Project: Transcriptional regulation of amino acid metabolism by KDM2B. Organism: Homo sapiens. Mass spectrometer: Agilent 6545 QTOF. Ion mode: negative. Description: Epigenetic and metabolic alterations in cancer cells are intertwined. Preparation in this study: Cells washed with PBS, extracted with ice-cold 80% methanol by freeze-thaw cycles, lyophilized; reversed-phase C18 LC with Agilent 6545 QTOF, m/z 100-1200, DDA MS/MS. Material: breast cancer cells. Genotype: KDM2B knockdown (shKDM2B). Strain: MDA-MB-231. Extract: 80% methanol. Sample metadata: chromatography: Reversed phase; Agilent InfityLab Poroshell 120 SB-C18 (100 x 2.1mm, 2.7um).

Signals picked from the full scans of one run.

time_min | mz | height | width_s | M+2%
10.48 | 992.5303 | 4.9e4 | 3 | -
10.48 | 787.4119 | 4.3e4 | 5 | -
10.49 | 182.8957 | 4.9e4 | 5 | -
10.49 | 379.0036 | 4.4e4 | 6 | -
10.50 | 297.0363 | 4.1e4 | 6 | -
10.53 | 375.1655 | 1.8e5 | 5 | -
10.53 | 509.2774 | 3.8e4 | 4 | -
10.56 | 207.0038 | 3.9e4 | 6 | -
10.62 | 258.1713 | 9.6e4 | 4 | -
10.62 | 154.9915 | 3.9e4 | 186 | -
10.63 | 287.0322 | 1.1e5 | 58 | -
10.64 | 177.0182 | 1.0e5 | 3 | -
10.64 | 281.0056 | 5.4e4 | 10 | -
10.65 | 257.1396 | 1.3e5 | 13 | -
10.66 | 157.0497 | 3.8e4 | 8 | -
10.67 | 511.1329 | 5.8e4 | 4 | -
10.67 | 459.0479 | 4.1e4 | 5 | -
10.67 | 677.3443 | 3.8e4 | 6 | -
10.67 | 409.0505 | 3.7e4 | 10 | -
10.68 | 229.1439 | 1.6e5 | 6 | -
10.68 | 680.3170 | 6.7e4 | 5 | -
10.68 | 880.9242 | 4.6e4 | 6 | -
10.70 | 192.0337 | 4.0e4 | 96 | -
10.72 | 475.1828 | 8.9e4 | 5 | -
10.74 | 176.9971 | 1.1e5 | 11 | -
10.77 | 207.0291 | 3.8e4 | 4 | -
10.78 | 255.0696 | 1.7e5 | 4 | -
10.78 | 735.8667 | 1.5e5 | 4 | -
10.78 | 333.0185 | 1.3e5 | 60 | -
10.78 | 271.0009 | 1.2e5 | 45 | -
10.78 | 157.0147 | 4.4e4 | 7 | -
10.79 | 353.0240 | 8.7e4 | 34 | -
10.79 | 206.0164 | 3.9e4 | 23 | -
10.79 | 265.9947 | 3.9e4 | 30 | -
10.80 | 285.0164 | 7.0e4 | 66 | -
10.80 | 182.9873 | 5.1e4 | 71 | -
10.80 | 377.0436 | 4.1e4 | 46 | -
10.82 | 222.9993 | 1.1e5 | 59 | -
10.82 | 281.0451 | 4.7e4 | 10 | -
10.83 | 365.1176 | 3.2e5 | 4 | -
10.83 | 360.2391 | 6.7e4 | 5 | -
10.83 | 384.9938 | 6.6e4 | 83 | -
10.84 | 229.0534 | 1.2e5 | 5 | -
10.84 | 716.3621 | 4.1e4 | 5 | -
10.85 | 419.0163 | 3.7e4 | 5 | -
10.87 | 325.0125 | 8.9e4 | 56 | -
10.87 | 941.4408 | 6.2e4 | 5 | 22
10.89 | 300.9915 | 1.0e5 | 10 | -
10.90 | 459.0476 | 4.5e4 | 10 | -
10.90 | 170.8321 | 4.4e4 | 149 | -
10.91 | 723.4290 | 9.6e4 | 5 | 10
10.91 | 259.1550 | 6.6e4 | 3 | -
10.92 | 238.9945 | 1.9e5 | 33 | -
10.92 | 347.0333 | 7.3e4 | 119 | -
10.92 | 317.0232 | 6.8e4 | 15 | -
10.92 | 821.4198 | 6.5e4 | 4 | -
10.93 | 319.0381 | 1.2e5 | 4 | -
10.93 | 399.0094 | 1.1e5 | 185 | -
10.93 | 192.9884 | 7.7e4 | 24 | -
10.93 | 492.0846 | 5.9e4 | 5 | -
10.93 | 202.0185 | 5.3e4 | 38 | -
10.94 | 323.0138 | 3.4e5 | 204 | -
10.94 | 254.0305 | 1.6e5 | 5 | -
10.94 | 339.0084 | 1.6e5 | 137 | -
10.94 | 490.0876 | 1.4e5 | 5 | -
10.94 | 192.0480 | 1.3e5 | 4 | -
10.94 | 320.9983 | 1.0e5 | 18 | -
10.94 | 376.1339 | 9.1e4 | 5 | -
10.94 | 508.0317 | 7.9e4 | 5 | -
10.94 | 909.2299 | 7.7e4 | 3 | 22
10.94 | 538.0634 | 5.3e4 | 5 | -
10.94 | 512.0688 | 3.8e4 | 5 | -
10.95 | 365.0246 | 1.1e5 | 9 | -
10.95 | 367.0030 | 1.0e5 | 161 | -
10.95 | 343.0032 | 6.7e4 | 19 | -
10.95 | 522.1003 | 4.4e4 | 4 | -
10.95 | 465.0371 | 3.7e4 | 5 | -
10.96 | 526.1659 | 1.5e5 | 5 | -
10.96 | 343.0206 | 6.1e4 | 11 | -
10.96 | 206.0165 | 4.2e4 | 15 | -
10.97 | 381.0192 | 9.7e4 | 189 | -
10.97 | 423.1242 | 9.1e4 | 4 | -
10.97 | 242.9853 | 7.6e4 | 44 | -
10.97 | 292.9865 | 7.4e4 | 26 | -
10.97 | 171.1018 | 4.2e4 | 9 | -
10.97 | 409.0140 | 4.1e4 | 21 | -
10.98 | 281.0048 | 5.1e4 | 12 | -
10.99 | 246.9810 | 1.6e5 | 32 | -
10.99 | 228.9895 | 6.1e4 | 27 | -
10.99 | 224.0710 | 4.1e4 | 6 | -
11.00 | 333.0185 | 1.3e5 | 69 | -
11.00 | 313.0119 | 7.1e4 | 123 | -
11.00 | 385.0113 | 6.5e4 | 10 | -
11.00 | 407.0353 | 3.8e4 | 18 | -
11.01 | 434.9921 | 3.9e4 | 10 | -
11.02 | 255.0261 | 1.3e5 | 52 | -
11.02 | 164.8349 | 9.3e4 | 8 | -
11.02 | 192.9283 | 5.5e4 | 6 | -
11.02 | 259.1183 | 4.1e4 | 8 | -
11.04 | 768.8552 | 5.7e4 | 4 | -
